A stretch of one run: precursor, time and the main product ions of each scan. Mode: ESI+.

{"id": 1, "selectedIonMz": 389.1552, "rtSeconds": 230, "ms2": [[389.1558, 100], [387.1069, 4], [375.6558, 3], [366.0118, 3], [350.6663, 4], [349.1310, 4], [241.0790, 4], [187.1004, 9], [170.0598, 4], [130.0648, 22]]}

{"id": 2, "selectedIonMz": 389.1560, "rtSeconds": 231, "ms2": [[389.1562, 100], [375.6623, 2], [339.2677, 2], [325.1183, 2], [286.0996, 2], [280.0553, 2], [253.0681, 2], [244.0902, 2], [170.0609, 2], [130.0641, 21]]}

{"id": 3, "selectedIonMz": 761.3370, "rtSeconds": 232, "ms2": [[761.3380, 100], [758.8347, 4], [758.3250, 5], [738.1628, 3], [737.1584, 4], [734.3566, 2], [733.3394, 6], [620.3091, 2], [389.1632, 5], [177.0544, 3]]}

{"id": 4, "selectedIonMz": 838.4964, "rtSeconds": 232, "ms2": [[838.4929, 100], [836.3836, 4], [836.0310, 3], [725.4119, 3], [672.4348, 3], [397.1434, 3], [389.1469, 4], [383.6771, 4], [249.0575, 5], [207.0651, 5]]}

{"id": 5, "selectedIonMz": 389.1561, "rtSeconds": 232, "ms2": [[389.1559, 100], [381.1479, 2], [376.6818, 1], [375.1620, 3], [351.1069, 2], [187.0980, 2], [171.0630, 1], [170.0580, 2], [131.0655, 3], [130.0642, 18]]}

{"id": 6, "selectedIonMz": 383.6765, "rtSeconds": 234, "ms2": [[383.6767, 100], [375.6730, 3], [375.1738, 4], [374.6744, 10], [369.6833, 5], [368.6703, 5], [360.6692, 2], [339.1140, 2], [305.0541, 2], [200.1090, 2]]}

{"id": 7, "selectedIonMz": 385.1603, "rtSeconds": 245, "ms2": [[385.1609, 100], [371.7869, 14], [365.0898, 12], [351.0823, 12], [339.0310, 12], [285.0367, 17], [271.1635, 17], [262.0871, 12], [127.1050, 11], [117.9965, 14]]}

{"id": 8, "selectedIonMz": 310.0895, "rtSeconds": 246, "ms2": [[310.0914, 100], [288.1035, 28], [286.9316, 21], [275.1993, 58], [267.0897, 37], [254.0585, 25], [219.0201, 28], [177.0060, 25], [163.0393, 90], [107.0895, 20]]}

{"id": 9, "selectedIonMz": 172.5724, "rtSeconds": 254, "ms2": [[170.0376, 10], [163.1100, 17], [151.0146, 10], [150.0135, 100], [149.0234, 12], [132.0025, 28], [130.0051, 11], [112.0283, 12], [102.9721, 12], [88.0123, 9]]}

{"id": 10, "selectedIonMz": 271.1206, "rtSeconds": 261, "ms2": [[258.0703, 11], [257.0680, 100], [251.0869, 8], [242.0594, 6], [228.0622, 5], [226.0979, 5], [214.0507, 8], [211.0632, 7], [208.0852, 6], [183.0664, 5]]}

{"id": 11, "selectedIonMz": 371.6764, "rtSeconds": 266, "ms2": [[371.6762, 100], [362.6696, 5], [350.1620, 4], [349.6641, 14], [341.1590, 5], [340.6594, 12], [328.1485, 3], [327.6542, 10], [327.1588, 3], [326.6583, 4]]}

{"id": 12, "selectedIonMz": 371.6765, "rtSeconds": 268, "ms2": [[371.6758, 100], [362.6720, 6], [358.1803, 5], [351.2836, 4], [349.6642, 4], [343.0759, 8], [340.6632, 5], [331.0450, 4], [327.1617, 5], [153.0152, 4]]}

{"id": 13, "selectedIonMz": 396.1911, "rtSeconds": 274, "ms2": [[396.1920, 100], [387.6786, 7], [382.7014, 6], [382.1961, 11], [373.6840, 4], [373.1846, 3], [331.6711, 3], [325.6582, 5], [234.1477, 3], [165.0916, 4]]}

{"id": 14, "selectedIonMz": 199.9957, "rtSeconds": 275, "ms2": [[199.9977, 100], [194.9896, 22], [178.0464, 15], [176.9828, 40], [176.0147, 39], [171.0805, 28], [161.0365, 17], [158.0044, 45], [106.9922, 39], [76.9319, 34]]}

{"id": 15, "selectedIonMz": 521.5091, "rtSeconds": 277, "ms2": [[519.0070, 26], [516.5035, 27], [508.5156, 19], [508.0022, 52], [507.4972, 34], [498.9975, 51], [498.4911, 100], [495.6771, 19], [442.4747, 27], [153.9746, 19]]}

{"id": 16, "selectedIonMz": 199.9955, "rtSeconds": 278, "ms2": [[199.9965, 100], [191.0565, 13], [184.9577, 14], [176.9793, 13], [176.0145, 26], [167.0428, 16], [158.9621, 16], [137.0258, 13], [84.9607, 12], [78.9585, 15]]}

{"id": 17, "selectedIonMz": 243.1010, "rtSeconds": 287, "ms2": [[243.1048, 100], [239.9400, 30], [212.0803, 18], [201.1333, 22], [200.0833, 19], [189.0557, 81], [185.0640, 18], [131.0470, 35], [100.9799, 25], [84.0086, 21]]}

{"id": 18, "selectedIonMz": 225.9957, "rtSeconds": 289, "ms2": [[217.0513, 24], [213.0664, 36], [211.0745, 33], [184.9668, 100], [181.1606, 30], [175.0372, 56], [165.0780, 24], [159.0422, 37], [145.0107, 23], [131.0833, 24]]}

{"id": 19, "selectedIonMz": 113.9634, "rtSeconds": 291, "ms2": [[113.9612, 100], [90.9464, 53]]}

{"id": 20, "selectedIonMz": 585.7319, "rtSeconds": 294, "ms2": [[585.7363, 100], [549.7519, 18], [478.6867, 10], [415.8663, 12], [394.9674, 11], [365.1526, 11], [310.1234, 10], [289.0895, 12], [189.0584, 11], [130.0643, 13]]}

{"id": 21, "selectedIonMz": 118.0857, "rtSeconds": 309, "ms2": [[118.0862, 100], [113.9858, 7]]}

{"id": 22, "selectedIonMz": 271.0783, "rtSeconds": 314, "ms2": [[253.0748, 51], [252.0553, 61], [251.0439, 55], [248.0649, 68], [242.0472, 93], [239.8716, 49], [238.0414, 59], [233.0396, 100], [218.0200, 61], [212.0320, 46]]}

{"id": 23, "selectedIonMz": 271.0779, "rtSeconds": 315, "ms2": [[262.0730, 44], [259.7787, 49], [257.0660, 63], [256.2640, 33], [255.0188, 33], [252.0654, 35], [245.0363, 40], [236.0011, 51], [233.0410, 100], [106.0812, 41]]}

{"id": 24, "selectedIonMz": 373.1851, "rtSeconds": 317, "ms2": [[360.1061, 19], [337.1147, 19], [293.7393, 26], [227.1258, 30], [216.9657, 25], [198.9708, 22], [187.0943, 100], [129.0531, 34], [111.0835, 20], [111.0411, 38]]}

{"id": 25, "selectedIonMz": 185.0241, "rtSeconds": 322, "ms2": [[182.0506, 30], [179.0456, 27], [170.0401, 100], [161.0356, 13], [160.9743, 8], [158.0632, 15], [152.0324, 12], [142.9870, 9], [128.0603, 11], [84.9585, 8]]}

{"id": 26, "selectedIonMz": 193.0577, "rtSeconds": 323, "ms2": [[191.0432, 17], [179.0368, 27], [176.0796, 13], [171.0070, 11], [170.9813, 14], [170.0413, 100], [161.0434, 19], [143.0225, 16], [120.0468, 12], [89.9645, 17]]}

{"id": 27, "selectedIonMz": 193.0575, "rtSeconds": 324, "ms2": [[193.0588, 19], [185.0592, 17], [184.0631, 12], [183.0166, 15], [182.0540, 13], [179.0453, 19], [170.0411, 100], [169.0253, 12], [135.0374, 10], [128.0620, 10]]}

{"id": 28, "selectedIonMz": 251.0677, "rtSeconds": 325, "ms2": [[251.0659, 100], [249.0054, 8], [239.9367, 7], [227.0592, 5], [226.7655, 6], [216.9746, 8], [209.9464, 5], [205.9067, 6], [200.0162, 5], [93.0711, 5]]}

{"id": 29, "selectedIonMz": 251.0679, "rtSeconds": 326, "ms2": [[251.0686, 100], [245.9678, 5], [239.0793, 12], [234.9445, 9], [230.9999, 6], [226.9968, 5], [222.1610, 11], [191.9612, 7], [191.0899, 7], [115.9556, 5]]}

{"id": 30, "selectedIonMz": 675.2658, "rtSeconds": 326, "ms2": [[675.2688, 100], [643.2415, 8], [631.2277, 19], [630.2125, 15], [629.2215, 94], [557.1979, 8], [556.1953, 11], [515.1912, 9], [499.1840, 17], [497.1789, 14]]}

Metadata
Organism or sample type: Citrus sinensis
Instrument: maXis 4G
Preparation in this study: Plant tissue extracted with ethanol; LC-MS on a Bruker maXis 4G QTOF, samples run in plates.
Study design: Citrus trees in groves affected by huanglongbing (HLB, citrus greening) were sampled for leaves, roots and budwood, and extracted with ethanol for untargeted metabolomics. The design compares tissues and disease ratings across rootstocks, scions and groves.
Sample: strain: Ruby Red; hlb disease rating: 4.5; genotype: rootstock: 897 (Cleo x Flying Dragon Trifoliate); health: Sick; material: Leaf
Title: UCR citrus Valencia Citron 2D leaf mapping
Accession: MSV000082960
